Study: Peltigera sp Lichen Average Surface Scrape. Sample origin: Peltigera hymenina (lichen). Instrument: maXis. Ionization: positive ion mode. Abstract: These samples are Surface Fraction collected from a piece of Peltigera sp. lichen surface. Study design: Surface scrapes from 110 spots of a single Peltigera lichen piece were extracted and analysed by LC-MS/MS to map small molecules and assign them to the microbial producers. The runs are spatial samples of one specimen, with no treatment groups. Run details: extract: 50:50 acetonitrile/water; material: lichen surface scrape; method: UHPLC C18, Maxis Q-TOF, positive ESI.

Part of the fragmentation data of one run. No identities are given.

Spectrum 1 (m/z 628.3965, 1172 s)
- ABUNDANT, above 25% of base peak: 557.1918,422.0917,305.2842,626.4273,341.3675,624.6686,226.9576,581.9766,47.0430,169.1162,560.5232,564.9472,624.5641,238.0511,173.0777,493.1318,591.3506,625.2990,161.1370,411.2201,507.1764,217.0930

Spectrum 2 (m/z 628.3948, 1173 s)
- ABUNDANT, above 25% of base peak: 626.4334,226.9498,624.5868,557.1678,559.5217,625.3526,625.9266,264.8270,240.0976,378.2633,438.7693,610.0309,514.3511,598.3872,625.2260,624.4996,543.4094,175.1297,217.1036,243.9433,150.1242,580.9401

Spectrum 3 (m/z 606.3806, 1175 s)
- ABUNDANT, above 25% of base peak: 603.4044,173.0779,603.4943,603.9103,385.1740,539.3785,118.1317,431.2439,455.2788,569.3374,604.6002,265.1773,595.3907,470.9269,529.2642,586.7842,197.9705
- LESS ABUNDANT, 5-25%: 232.1252,401.2761,474.1340,541.3984,247.0560

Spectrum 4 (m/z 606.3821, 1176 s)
- ABUNDANT, above 25% of base peak: 603.4082,603.9350,173.0776,226.9504,604.4160,469.9109,333.9486,472.8955,430.9148,401.9326,262.0842,603.8575,561.3577,603.5609,133.1757,603.3309
- LESS ABUNDANT, 5-25%: 158.9623,78.8700,265.1736,604.5242,146.1202,189.1269

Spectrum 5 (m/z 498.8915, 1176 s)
- ABUNDANT, above 25% of base peak: 226.9514,441.2933,455.3150,158.9613
- LESS ABUNDANT, 5-25%: 294.9347,299.8902,466.2999,418.8471,441.3705,430.9070,295.0534,295.9544,191.1771,453.3342,456.2885,485.3192,356.0281,401.3154,227.9594,315.7850,217.0989,362.9241

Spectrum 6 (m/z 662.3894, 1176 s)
- ABUNDANT, above 25% of base peak: 628.4062,628.9079,629.4125
- LESS ABUNDANT, 5-25%: 629.9099,551.3414,659.4749,495.2751,526.3888,430.9044,76.1106,441.2932,456.4883,158.9615,371.1895,517.8463,606.3594,55.0603,265.9618,526.4374,323.1595,607.5215,308.0028

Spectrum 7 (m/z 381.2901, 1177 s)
- ABUNDANT, above 25% of base peak: 158.9647,378.2202,273.0386,265.9615,226.9380,328.7720,177.0099,343.1338,316.0994,379.2690,356.9521,243.0981,220.1297,379.1730

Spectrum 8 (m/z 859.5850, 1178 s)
- ABUNDANT, above 25% of base peak: 441.2953,226.9529
- LESS ABUNDANT, 5-25%: 442.3020,362.9315,346.2377,217.1119,158.9662,721.6088,397.2225,607.3048,70.9100,142.9590,443.3021,171.9804,242.9268,313.1797,401.2430,429.3847,584.1434,720.5952
- LOW ABUNDANCE, below 5%: 135.0424,856.7145

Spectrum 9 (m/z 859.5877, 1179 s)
- ABUNDANT, above 25% of base peak: 441.2961,442.2958
- LESS ABUNDANT, 5-25%: 226.9517,362.9261,498.8991,443.2971,859.5853,439.0763,585.3743,357.1582
- LOW ABUNDANCE, below 5%: 465.0183,795.2148,177.1366,385.1837,430.9197,395.0508,857.2195,371.1651,433.8910,299.1417,394.9400,574.4321

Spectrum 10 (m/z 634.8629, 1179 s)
- ABUNDANT, above 25% of base peak: 226.9483,158.9633,430.9130,362.9243,631.4479,498.8944,632.4378,431.9168,584.4019,591.4382,588.0065,606.3737,265.1468,333.2724,176.9486,607.8873,631.4976
- LESS ABUNDANT, 5-25%: 180.1052,271.0256,481.2046,501.2530,632.5203

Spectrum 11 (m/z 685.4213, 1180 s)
- ABUNDANT, above 25% of base peak: 650.4209,683.4267,217.1032,449.0968,485.1777,631.5508,664.3221,150.1312,280.9451,227.9614,345.1826,547.1866,680.8499,266.1105,409.3284,650.9090,343.1407,218.1142,613.4753,242.9241,430.8950,547.4659

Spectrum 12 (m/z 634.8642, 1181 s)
- ABUNDANT, above 25% of base peak: 226.9485,362.9253,158.9615,430.9062
- LESS ABUNDANT, 5-25%: 337.2694,632.4294,409.3284,498.9084,503.3903,419.3554,387.7704,598.9165,283.2637,583.0705,173.0808,257.0747,255.0014,269.0122,606.3726,393.9364,198.9766,584.3593

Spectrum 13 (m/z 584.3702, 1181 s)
- ABUNDANT, above 25% of base peak: 226.9528,581.9057,158.9644,447.9007,573.8903,573.3732,430.9184,311.9391,582.4129
- LESS ABUNDANT, 5-25%: 462.5594,520.9305,573.4421,381.2907,72.0847,461.2761,581.4009,315.2686,555.4923,228.0370,173.0812,298.1726,461.7791

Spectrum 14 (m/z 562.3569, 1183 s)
- ABUNDANT, above 25% of base peak: 226.9540,559.5146,430.9142,362.9280,158.9618,559.3710,560.3870,559.9001,525.3803,560.4568,173.0786,560.5186,276.1523
- LESS ABUNDANT, 5-25%: 542.9591,494.7875,551.8955,559.9954,546.4942,135.0079,407.3585,560.2828,225.1189

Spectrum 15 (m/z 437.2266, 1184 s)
- ABUNDANT, above 25% of base peak: 371.1580,357.3656,214.9866,332.1444,421.3804,217.1046,339.3412,394.1980,349.1923,372.1771,430.0452,315.1697,159.1246,196.9998,385.6733,372.1508,121.9168,125.0752,392.1576,252.2728,246.8959,416.4349

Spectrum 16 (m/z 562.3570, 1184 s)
- ABUNDANT, above 25% of base peak: 430.9120,362.9211,559.5111,559.3757,226.9494,560.3920,158.9620,498.8905,559.1527,559.4139,559.8876,560.5130,551.8817,294.9361,525.3900,508.9828,540.3959,201.2317,425.2489,551.3715,199.1225,243.9424

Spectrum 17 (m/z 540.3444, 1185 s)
- ABUNDANT, above 25% of base peak: 540.3507
- LESS ABUNDANT, 5-25%: 265.9645,441.3052,226.9513,483.3930,282.2888,504.3236,134.9982,145.1853,247.9565,404.9114,492.4026,122.0975,228.9449,337.1388,132.9835,465.3318,538.8424,430.3206,223.1278,267.9772,443.0348

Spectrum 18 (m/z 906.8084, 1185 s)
- ABUNDANT, above 25% of base peak: 226.9513
- LESS ABUNDANT, 5-25%: 362.9212,294.9361,227.9490,430.9099,539.2398,702.8611,581.2164,839.1694,509.3911,565.2308,217.0999,227.9762,321.8860,495.1668,180.9690,265.9500,301.1486,369.2007,634.8729,242.9270,336.1601

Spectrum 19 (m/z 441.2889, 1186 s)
- ABUNDANT, above 25% of base peak: 371.1579,421.3594,438.7634,216.0114,438.2401,425.3657,179.1380,302.9784,189.1590,243.0013,321.8751,405.4913
- LESS ABUNDANT, 5-25%: 287.9874,439.2497,439.3097,170.0565,175.1317,427.1841,121.1024,305.1510,428.8971,439.1554

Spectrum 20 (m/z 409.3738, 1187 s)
- ABUNDANT, above 25% of base peak: 409.3761
- LESS ABUNDANT, 5-25%: 191.1768,203.1816,217.1988,205.1947,271.2361,245.2219,218.1962,107.1149,163.1471,109.0704,139.0708,350.1625,93.0693,109.0953,151.1522,168.9241,189.1626,128.0639,157.0969,147.1174,133.0810

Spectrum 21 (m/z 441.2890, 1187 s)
- ABUNDANT, above 25% of base peak: 438.2400,372.1697,408.2609,325.3438,382.3328,420.4026,248.7270,373.2456,215.2680,409.2629,431.1998,78.9959,374.1652,400.2494,439.2350,262.9400,435.8578,439.0466,171.0040,180.1227,223.1743,226.9574

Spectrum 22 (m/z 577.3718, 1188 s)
- ABUNDANT, above 25% of base peak: 509.3979,510.4019
- LESS ABUNDANT, 5-25%: 540.3520,540.8544,449.3799,574.3747,507.1285,163.1603,541.3681,442.3083,558.4968,541.4140,509.2727,511.3955,268.0413,371.1630,494.7325,428.3198,496.3186
- LOW ABUNDANCE, below 5%: 147.1307,438.4212,155.9603

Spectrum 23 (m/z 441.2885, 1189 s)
- ABUNDANT, above 25% of base peak: 438.2351,289.0707,438.4071,417.4679,438.7690,173.1391,371.1612,149.1359,439.7793,143.1046,373.1708,431.7481,172.8825,247.1122,283.2393,315.1349,236.9839,304.9370,317.1414,329.0977,439.1520,389.1880

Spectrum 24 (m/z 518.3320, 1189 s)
- ABUNDANT, above 25% of base peak: 226.9464,515.3485,516.3681,479.3418,243.9394,496.7293,163.0377,385.2480,191.1745,464.3726,434.3782,450.9985,473.1462,507.3519,438.3529,245.1263,265.9524,437.2327,447.9139,317.1910,382.2964,175.1483

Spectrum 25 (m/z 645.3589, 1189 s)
- ABUNDANT, above 25% of base peak: 509.3990,510.4010,158.9632
- LESS ABUNDANT, 5-25%: 643.5247,259.2444,50.0056,217.1930,248.2366,363.2149,157.0777,642.9331,394.7358,643.4615,389.2273,511.3497,521.8812,509.6588,177.1666,612.9156,643.3901,159.9570,191.1828

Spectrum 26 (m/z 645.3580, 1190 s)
- ABUNDANT, above 25% of base peak: 509.3954,510.3937,158.9624
- LESS ABUNDANT, 5-25%: 511.4027,157.0820,577.3831,236.8845,362.9208,387.2994,311.0162,59.0403,191.1679,123.1169,561.3832,242.9235,216.9542,614.9143,493.1619,203.1802,467.3986,409.3798,508.2101

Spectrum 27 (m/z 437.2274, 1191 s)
- ABUNDANT, above 25% of base peak: 358.3508,371.1573,328.3777,357.3470,354.7995,205.1979,195.0178,113.0808,367.1608,397.2449,226.9523,320.8635,426.3038,324.2538,243.0973,359.3578,305.1403,434.2263

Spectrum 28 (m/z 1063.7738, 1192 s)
- ABUNDANT, above 25% of base peak: 509.3960,577.3837,510.3961,578.3831,226.9480
- LESS ABUNDANT, 5-25%: 511.3999,1063.7880,579.3843,498.8942,685.4220,430.8923,526.3789,356.7033,243.9406,577.2953,510.4962,148.0047,303.1241,575.4774,1059.6787,527.4362,601.3686

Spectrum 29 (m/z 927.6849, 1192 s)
- ABUNDANT, above 25% of base peak: 441.2941,442.2972
- LESS ABUNDANT, 5-25%: 261.1300,509.3966,226.9512,510.3889,262.1310
- LOW ABUNDANCE, below 5%: 439.1664,441.1475,443.3005,459.3102,437.0310,440.1573,927.6982,119.8485,316.1590,458.3854,312.7425,449.3706,855.8075,425.8730,293.1649

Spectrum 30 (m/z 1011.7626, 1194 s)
- ABUNDANT, above 25% of base peak: 525.3705,526.3739
- LESS ABUNDANT, 5-25%: 509.3948,527.3734,510.3990,1011.7730,523.3770,226.9492,524.3719
- LOW ABUNDANCE, below 5%: 940.5837,1009.7699,524.6794,217.1042,1009.8339,528.3649,158.9637,507.1216,206.0974,609.4152,813.6467,473.3957,531.4715
